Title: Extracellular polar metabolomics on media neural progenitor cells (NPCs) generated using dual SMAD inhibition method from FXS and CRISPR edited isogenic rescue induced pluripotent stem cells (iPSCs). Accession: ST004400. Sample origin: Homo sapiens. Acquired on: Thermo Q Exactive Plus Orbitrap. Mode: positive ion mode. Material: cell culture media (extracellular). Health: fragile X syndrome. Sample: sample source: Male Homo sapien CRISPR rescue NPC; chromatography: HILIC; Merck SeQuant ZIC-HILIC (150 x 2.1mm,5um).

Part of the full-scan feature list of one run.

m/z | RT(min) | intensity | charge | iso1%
276.144 | 4.96 | 7.9e5 | 1 | 16
181.097 | 4.96 | 5.6e5 | - | -
126.103 | 4.99 | 6.6e5 | - | -
139.098 | 5.03 | 7.7e5 | - | -
112.051 | 5.03 | 7.0e5 | - | -
137.046 | 5.11 | 1.3e6 | - | -
113.107 | 5.13 | 5.5e6 | - | -
111.092 | 5.15 | 1.0e6 | - | -
118.086 | 5.18 | 2.4e7 | - | -
124.087 | 5.18 | 4.0e6 | - | -
72.081 | 5.18 | 1.5e6 | - | -
224.128 | 5.18 | 1.5e6 | - | -
140.118 | 5.18 | 1.3e6 | - | -
166.097 | 5.18 | 6.6e5 | - | -
86.097 | 5.20 | 8.7e6 | - | -
104.107 | 5.20 | 7.6e6 | - | -
88.076 | 5.20 | 6.7e6 | - | -
105.102 | 5.20 | 5.3e6 | 1 | 5
74.097 | 5.20 | 5.2e6 | - | -
194.102 | 5.20 | 1.9e6 | 1 | 9
95.061 | 5.20 | 1.2e6 | - | -
127.087 | 5.20 | 1.2e6 | - | -
87.092 | 5.20 | 9.1e5 | - | -
123.040 | 5.20 | 6.2e5 | - | -
126.103 | 5.22 | 7.0e5 | - | -
86.097 | 5.30 | 3.3e7 | 1 | 5
132.102 | 5.32 | 7.5e7 | 1 | 7
171.113 | 5.32 | 4.2e6 | 1 | 10
125.071 | 5.32 | 2.2e6 | - | -
194.117 | 5.32 | 1.0e6 | - | -
86.097 | 5.34 | 3.4e7 | 1 | 5
212.095 | 5.34 | 1.7e7 | 1 | 8
250.051 | 5.34 | 3.0e6 | - | -
138.102 | 5.34 | 1.9e6 | - | -
156.042 | 5.34 | 1.5e6 | - | -
162.102 | 5.34 | 1.1e6 | - | -
129.102 | 5.34 | 1.0e6 | - | -
187.107 | 5.34 | 9.8e5 | - | -
209.092 | 5.34 | 7.6e5 | - | -
250.093 | 5.34 | 6.9e5 | - | -
213.123 | 5.34 | 6.5e5 | - | -
185.092 | 5.34 | 6.4e5 | - | -
162.112 | 5.34 | 6.4e5 | - | -
327.205 | 5.34 | 6.2e5 | - | -
150.077 | 5.34 | 6.2e5 | - | -
144.102 | 5.34 | 5.4e5 | - | -
343.200 | 5.37 | 4.1e6 | 1 | 13
342.216 | 5.37 | 9.3e5 | - | -
277.061 | 5.44 | 1.3e7 | 1 | 8
104.107 | 5.44 | 6.3e6 | - | -
515.160 | 5.44 | 3.4e6 | 1 | 17
753.257 | 5.46 | 1.0e6 | - | -
204.123 | 5.46 | 9.4e5 | - | -
99.091 | 5.51 | 1.6e6 | - | -
239.151 | 5.51 | 8.9e5 | - | -
312.194 | 5.53 | 6.7e5 | - | -
239.116 | 5.55 | 8.2e6 | - | -
239.137 | 5.55 | 2.0e6 | - | -
152.037 | 5.55 | 1.6e6 | - | -
239.075 | 5.55 | 1.2e6 | - | -
477.240 | 5.58 | 3.2e6 | - | -
239.078 | 5.58 | 2.6e6 | - | -
238.986 | 5.58 | 2.2e6 | - | -
99.091 | 5.58 | 2.0e6 | - | -
506.202 | 5.58 | 1.7e6 | - | -
481.195 | 5.58 | 1.0e6 | - | -
81.976 | 5.58 | 6.2e5 | - | -
715.302 | 5.60 | 3.9e7 | 1 | 31
239.093 | 5.60 | 1.5e7 | - | -
953.400 | 5.60 | 1.2e7 | 1 | 41
239.089 | 5.60 | 5.7e6 | - | -
239.082 | 5.60 | 2.0e6 | - | -
79.478 | 5.60 | 1.7e6 | - | -
106.086 | 5.60 | 8.3e5 | - | -
476.869 | 5.60 | 5.9e5 | - | -
477.204 | 5.62 | 6.7e8 | 1 | 19
953.901 | 5.62 | 2.0e6 | 1 | 45
119.300 | 5.62 | 1.4e6 | - | -
242.098 | 5.62 | 8.9e5 | - | -
374.160 | 5.62 | 8.4e5 | - | -
239.106 | 5.65 | 2.1e9 | 1 | 8
237.091 | 5.65 | 6.1e5 | - | -
79.589 | 5.65 | 5.3e5 | - | -
477.232 | 5.67 | 2.6e6 | - | -
221.095 | 5.67 | 1.3e6 | - | -
477.148 | 5.67 | 1.1e6 | - | -
243.105 | 5.67 | 8.1e5 | - | -
86.097 | 5.69 | 1.5e7 | - | -
150.058 | 5.69 | 5.7e6 | - | -
370.200 | 5.69 | 4.7e6 | 1 | 17
239.058 | 5.69 | 1.1e6 | - | -
239.126 | 5.72 | 3.2e6 | - | -
239.071 | 5.72 | 1.9e6 | - | -
133.032 | 5.74 | 4.6e6 | - | -
239.170 | 5.74 | 6.0e5 | - | -
136.062 | 5.77 | 2.0e7 | - | -
388.156 | 5.77 | 2.5e6 | 1 | 15
150.058 | 5.79 | 1.4e7 | - | -
284.163 | 5.79 | 5.6e6 | - | -
104.053 | 5.79 | 1.9e6 | - | -
164.092 | 5.79 | 9.1e5 | - | -
516.163 | 5.79 | 8.6e5 | - | -
450.193 | 5.81 | 2.1e6 | 1 | 20
104.107 | 5.84 | 2.8e6 | - | -
443.195 | 5.84 | 1.9e6 | 1 | 19
975.382 | 5.84 | 9.9e5 | 1 | 54
152.054 | 5.84 | 8.3e5 | - | -
188.070 | 5.86 | 7.4e6 | 1 | 14
205.097 | 5.86 | 4.8e6 | 1 | 10
124.087 | 5.86 | 2.1e6 | - | -
151.061 | 5.86 | 9.3e5 | - | -
285.167 | 5.86 | 6.5e5 | - | -
130.159 | 5.88 | 6.7e6 | 1 | 9
139.050 | 5.88 | 1.3e6 | - | -
517.156 | 5.88 | 5.3e5 | - | -
277.061 | 5.91 | 1.4e7 | 1 | 8
198.025 | 5.91 | 4.9e6 | 1 | 6
737.284 | 5.91 | 3.4e6 | 1 | 33
515.160 | 5.91 | 3.2e6 | - | -
436.123 | 5.91 | 1.1e6 | - | -
343.200 | 5.93 | 5.4e6 | 1 | 13
499.186 | 5.93 | 5.0e6 | 1 | 18
297.158 | 5.93 | 9.3e5 | - | -
360.179 | 5.95 | 3.4e6 | 1 | 13
327.205 | 5.95 | 1.1e6 | 1 | 14
342.216 | 5.98 | 1.7e6 | 1 | 13
261.087 | 6.00 | 7.4e6 | 1 | 9
139.050 | 6.00 | 3.0e6 | 1 | 7
126.102 | 6.00 | 8.3e5 | - | -
104.107 | 6.02 | 5.0e6 | - | -
96.045 | 6.02 | 1.9e6 | - | -
110.060 | 6.02 | 1.8e6 | - | -
187.144 | 6.05 | 6.2e5 | - | -
112.051 | 6.05 | 5.9e5 | - | -
126.055 | 6.07 | 5.6e6 | - | -
87.092 | 6.07 | 8.2e5 | - | -
170.081 | 6.07 | 7.6e5 | - | -
136.062 | 6.10 | 2.9e7 | - | -
149.071 | 6.10 | 3.2e6 | 1 | 8
124.087 | 6.10 | 3.1e6 | - | -
145.133 | 6.10 | 1.7e6 | 1 | 8
144.982 | 6.10 | 7.7e5 | - | -
199.107 | 6.10 | 7.5e5 | - | -
153.102 | 6.10 | 5.7e5 | - | -
169.097 | 6.10 | 5.7e5 | - | -
181.097 | 6.10 | 5.7e5 | - | -
72.081 | 6.12 | 1.5e6 | - | -
105.102 | 6.14 | 5.7e6 | - | -
104.107 | 6.17 | 4.9e6 | - | -
282.119 | 6.19 | 6.0e5 | - | -
74.097 | 6.21 | 6.4e6 | - | -
127.087 | 6.21 | 1.4e6 | - | -
187.108 | 6.21 | 7.2e5 | - | -
162.102 | 6.21 | 5.9e5 | - | -
147.113 | 6.29 | 2.4e6 | - | -
115.123 | 6.29 | 9.0e5 | - | -
152.057 | 6.29 | 5.4e5 | - | -
105.102 | 6.31 | 6.8e6 | - | -
125.071 | 6.31 | 2.6e6 | - | -
72.081 | 6.33 | 1.5e7 | 1 | 9
127.087 | 6.33 | 1.4e6 | - | -
124.087 | 6.36 | 3.1e6 | - | -
127.123 | 6.38 | 1.5e6 | 1 | 8
121.032 | 6.40 | 2.8e6 | 1 | 5
118.086 | 6.45 | 8.2e7 | 1 | 6
72.081 | 6.45 | 3.7e7 | 1 | 5
129.102 | 6.45 | 2.6e6 | - | -
168.069 | 6.45 | 1.2e6 | - | -
127.087 | 6.48 | 1.8e6 | 1 | 9
126.055 | 6.50 | 5.2e6 | - | -
171.113 | 6.50 | 3.7e6 | 1 | 9
104.118 | 6.50 | 2.4e6 | - | -
104.071 | 6.50 | 1.7e6 | - | -
126.103 | 6.50 | 1.4e6 | 1 | 11
105.102 | 6.52 | 6.5e6 | - | -
104.107 | 6.52 | 6.3e6 | - | -
90.092 | 6.55 | 1.9e6 | - | -
113.107 | 6.57 | 8.2e6 | 1 | 7
117.074 | 6.57 | 3.1e6 | - | -
110.060 | 6.57 | 1.6e6 | - | -
70.066 | 6.59 | 5.6e6 | - | -
141.102 | 6.59 | 1.5e6 | - | -
116.066 | 6.64 | 1.4e6 | - | -
136.075 | 6.66 | 2.5e6 | - | -
117.068 | 6.66 | 9.6e5 | - | -
70.066 | 6.69 | 1.9e7 | 1 | 7
104.107 | 6.69 | 5.6e6 | 1 | 6
156.042 | 6.69 | 1.8e6 | - | -
354.168 | 6.69 | 6.8e5 | 1 | 21
154.134 | 6.69 | 6.6e5 | - | -
180.102 | 6.69 | 6.5e5 | - | -
116.071 | 6.71 | 3.0e8 | 1 | 0
117.074 | 6.71 | 1.8e7 | 1 | 2
90.092 | 6.71 | 4.9e6 | 1 | 5
91.055 | 6.71 | 9.7e5 | - | -
234.077 | 6.76 | 3.5e6 | - | -
157.097 | 6.76 | 1.2e6 | - | -
226.045 | 6.76 | 6.6e5 | - | -
95.049 | 6.76 | 5.6e5 | - | -
136.076 | 6.78 | 8.3e6 | 1 | 1
123.044 | 6.78 | 3.5e6 | 1 | 8
147.044 | 6.78 | 2.0e6 | 1 | 12
137.079 | 6.78 | 7.6e5 | - | -
118.065 | 6.78 | 5.5e5 | - | -
182.081 | 6.81 | 2.3e7 | 1 | 10
165.054 | 6.81 | 7.0e6 | 1 | 10
126.055 | 6.81 | 4.1e6 | - | -
250.051 | 6.81 | 3.4e6 | - | -
149.071 | 6.81 | 2.9e6 | - | -
119.049 | 6.81 | 2.0e6 | 1 | 10
127.087 | 6.81 | 1.6e6 | - | -
91.055 | 6.81 | 1.3e6 | - | -
113.107 | 6.83 | 6.2e6 | - | -
104.118 | 6.85 | 2.8e6 | - | -
87.092 | 6.88 | 1.5e6 | - | -
118.123 | 6.90 | 6.1e5 | - | -
100.112 | 6.90 | 6.1e5 | - | -
138.102 | 6.93 | 3.9e6 | - | -
147.113 | 6.93 | 2.1e6 | - | -
224.128 | 6.95 | 1.9e6 | 1 | 16
194.117 | 6.95 | 1.3e6 | - | -
115.087 | 6.95 | 1.1e6 | - | -
139.123 | 6.95 | 9.3e5 | - | -
122.081 | 6.97 | 2.0e7 | 1 | 4
126.055 | 6.97 | 4.6e6 | - | -
90.092 | 6.97 | 1.6e6 | - | -
127.087 | 6.97 | 1.3e6 | - | -
112.087 | 6.97 | 5.4e5 | - | -
104.071 | 7.02 | 2.5e6 | - | -
162.103 | 7.02 | 5.4e5 | - | -
139.018 | 7.04 | 6.0e5 | - | -
162.121 | 7.07 | 5.8e5 | - | -
162.112 | 7.11 | 2.1e8 | 1 | 8
105.102 | 7.11 | 8.3e6 | - | -
163.109 | 7.11 | 8.2e5 | - | -
147.113 | 7.14 | 1.5e6 | - | -
102.092 | 7.14 | 9.0e5 | - | -
124.087 | 7.16 | 2.9e6 | - | -
162.119 | 7.16 | 1.4e6 | 1 | 10
146.117 | 7.16 | 9.2e5 | - | -
102.128 | 7.16 | 6.0e5 | - | -
88.076 | 7.19 | 9.4e6 | - | -
104.107 | 7.19 | 4.6e6 | - | -
149.071 | 7.19 | 3.1e6 | - | -
145.133 | 7.19 | 1.6e6 | 1 | 9
123.040 | 7.19 | 1.2e6 | 1 | 15
124.076 | 7.19 | 7.4e5 | 1 | 16
187.144 | 7.19 | 6.2e5 | - | -
126.055 | 7.26 | 4.8e6 | - | -
166.053 | 7.26 | 1.5e6 | - | -
74.097 | 7.28 | 7.1e6 | - | -
124.087 | 7.28 | 2.8e6 | - | -
179.126 | 7.28 | 8.6e5 | - | -
255.101 | 7.38 | 2.5e6 | 1 | 8
125.071 | 7.38 | 1.9e6 | - | -
252.144 | 7.38 | 7.3e5 | - | -
123.055 | 7.40 | 5.4e6 | - | -
113.107 | 7.42 | 8.3e6 | - | -
214.091 | 7.49 | 1.4e6 | - | -
267.137 | 7.52 | 3.8e6 | 1 | 13
178.122 | 7.57 | 7.1e6 | - | -
713.066 | 7.57 | 5.6e5 | - | -
715.063 | 7.57 | 5.4e5 | - | -
212.095 | 7.64 | 3.4e7 | 1 | 7
102.055 | 7.64 | 9.7e5 | - | -
74.061 | 7.68 | 1.5e6 | - | -
115.087 | 7.68 | 7.8e5 | - | -
205.068 | 7.71 | 8.5e5 | - | -
104.107 | 7.73 | 6.0e6 | - | -
140.118 | 7.73 | 2.5e6 | 1 | 8
104.071 | 7.73 | 1.7e6 | - | -
213.123 | 7.73 | 1.4e6 | 1 | 12
231.134 | 7.73 | 1.0e6 | 1 | 16
152.118 | 7.73 | 8.7e5 | - | -
277.061 | 7.73 | 6.2e5 | - | -
151.086 | 7.73 | 5.3e5 | - | -
217.061 | 7.76 | 3.9e6 | 1 | 5
72.081 | 7.76 | 2.1e6 | - | -
106.086 | 7.76 | 1.9e6 | - | -
83.061 | 7.76 | 1.7e6 | - | -
111.055 | 7.76 | 1.5e6 | - | -
95.061 | 7.76 | 1.5e6 | - | -
126.103 | 7.76 | 1.3e6 | - | -
212.139 | 7.76 | 1.1e6 | - | -
250.093 | 7.76 | 6.4e5 | - | -
88.076 | 7.78 | 9.6e6 | - | -
195.080 | 7.78 | 2.0e6 | 1 | 6
120.066 | 7.80 | 2.9e7 | 1 | 4
102.055 | 7.80 | 7.3e6 | 1 | 4
74.061 | 7.80 | 7.2e6 | 1 | 4
195.113 | 7.80 | 2.1e6 | - | -
104.071 | 7.80 | 1.5e6 | - | -
112.087 | 7.80 | 9.7e5 | - | -
177.102 | 7.80 | 9.6e5 | - | -
213.090 | 7.80 | 6.9e5 | - | -
184.097 | 7.80 | 5.4e5 | - | -
156.077 | 7.87 | 1.6e8 | 1 | 7
157.074 | 7.87 | 1.9e6 | 1 | 7
110.071 | 7.90 | 5.1e7 | 1 | 6
83.061 | 7.90 | 3.2e6 | 1 | 6
93.045 | 7.90 | 1.8e6 | - | -
88.076 | 7.92 | 1.1e7 | - | -
111.055 | 7.92 | 7.8e6 | 1 | 8
104.107 | 7.92 | 5.9e6 | - | -
178.058 | 7.92 | 3.3e6 | - | -
95.061 | 7.92 | 2.9e6 | 1 | 6
72.081 | 7.92 | 2.3e6 | - | -
127.087 | 7.92 | 1.9e6 | - | -
220.108 | 7.92 | 1.8e6 | 1 | 19
112.087 | 7.92 | 1.6e6 | - | -
126.103 | 7.92 | 1.4e6 | 1 | 9
202.097 | 7.92 | 1.0e6 | - | -
166.097 | 7.92 | 8.8e5 | - | -
309.129 | 7.94 | 2.7e6 | 1 | 13
132.077 | 7.99 | 2.2e7 | 1 | 4
87.092 | 7.99 | 2.8e6 | - | -
258.110 | 7.99 | 2.6e6 | 1 | 8
203.052 | 7.99 | 2.6e6 | 1 | 7
156.042 | 7.99 | 2.4e6 | - | -
281.029 | 7.99 | 6.8e5 | - | -
105.102 | 8.02 | 1.0e7 | 1 | 5
90.055 | 8.02 | 8.3e6 | 1 | 4
104.118 | 8.02 | 4.9e6 | 1 | 6
250.050 | 8.02 | 4.4e6 | 1 | 8
140.068 | 8.02 | 9.5e5 | - | -
200.044 | 8.02 | 8.9e5 | - | -
391.101 | 8.02 | 8.7e5 | - | -
114.066 | 8.02 | 8.3e5 | - | -
144.113 | 8.02 | 6.2e5 | - | -
84.045 | 8.04 | 1.0e7 | - | -
261.087 | 8.04 | 1.1e6 | - | -
165.051 | 8.04 | 9.3e5 | - | -
234.077 | 8.06 | 9.7e6 | 1 | 7
129.066 | 8.06 | 3.9e6 | - | -
180.086 | 8.06 | 8.9e5 | - | -
111.055 | 8.09 | 3.0e6 | - | -
169.058 | 8.11 | 1.9e7 | 1 | 6
151.048 | 8.11 | 4.0e6 | 1 | 6
152.032 | 8.11 | 2.2e6 | - | -
162.076 | 8.13 | 4.1e6 | 1 | 8
85.048 | 8.13 | 3.0e6 | - | -
146.081 | 8.13 | 2.3e6 | 1 | 15
337.096 | 8.13 | 6.1e5 | - | -
296.112 | 8.16 | 1.1e6 | - | -
139.086 | 8.16 | 7.3e5 | - | -
167.081 | 8.16 | 6.2e5 | - | -
84.045 | 8.18 | 9.0e7 | 1 | 5
131.118 | 8.18 | 2.6e7 | 1 | 7
104.107 | 8.18 | 4.0e6 | - | -
86.060 | 8.18 | 3.0e6 | - | -
144.065 | 8.18 | 2.7e6 | - | -
153.066 | 8.18 | 1.3e6 | - | -
230.149 | 8.18 | 1.1e6 | 1 | 15
211.107 | 8.18 | 1.0e6 | - | -
218.128 | 8.18 | 1.0e6 | - | -
80.050 | 8.18 | 9.1e5 | - | -
255.097 | 8.18 | 8.7e5 | - | -
291.118 | 8.18 | 8.5e5 | - | -
191.040 | 8.18 | 7.3e5 | - | -
180.113 | 8.18 | 6.9e5 | - | -
215.102 | 8.18 | 6.6e5 | - | -
236.139 | 8.18 | 6.6e5 | - | -
331.110 | 8.18 | 6.3e5 | - | -
331.092 | 8.18 | 6.2e5 | - | -
111.044 | 8.18 | 6.2e5 | - | -
107.061 | 8.18 | 6.2e5 | - | -
229.118 | 8.18 | 5.8e5 | - | -
102.055 | 8.20 | 2.4e6 | - | -
185.032 | 8.20 | 1.3e6 | - | -
85.029 | 8.20 | 9.7e5 | - | -
185.092 | 8.20 | 9.2e5 | - | -
130.050 | 8.23 | 4.0e8 | 1 | 0
147.076 | 8.23 | 3.9e8 | 1 | 0
84.045 | 8.23 | 9.8e7 | 1 | 5
131.053 | 8.23 | 2.4e7 | 1 | 2
148.079 | 8.23 | 2.2e7 | 1 | 12
171.076 | 8.23 | 1.1e7 | 1 | 9
101.071 | 8.23 | 8.6e6 | 1 | 5
128.071 | 8.23 | 1.9e6 | - | -
315.114 | 8.23 | 1.3e6 | 1 | 21
173.092 | 8.23 | 7.9e5 | - | -
140.070 | 8.23 | 6.3e5 | - | -
146.081 | 8.25 | 3.7e6 | - | -
148.073 | 8.25 | 3.2e6 | 1 | 7
103.087 | 8.25 | 7.7e5 | - | -
112.039 | 8.25 | 5.4e5 | - | -
129.066 | 8.27 | 5.8e6 | 1 | 8
194.129 | 8.27 | 1.1e6 | - | -
238.118 | 8.27 | 7.8e5 | - | -
210.123 | 8.32 | 7.7e5 | - | -
130.036 | 8.32 | 5.7e5 | - | -
168.069 | 8.34 | 1.5e6 | - | -
110.060 | 8.34 | 1.4e6 | - | -
87.056 | 8.34 | 6.3e5 | - | -
381.079 | 8.34 | 5.4e5 | - | -
365.105 | 8.37 | 1.1e7 | 1 | 14
133.061 | 8.37 | 4.5e6 | 1 | 5
576.192 | 8.37 | 1.4e6 | 1 | 21
109.076 | 8.37 | 8.0e5 | - | -
239.102 | 8.37 | 7.4e5 | - | -
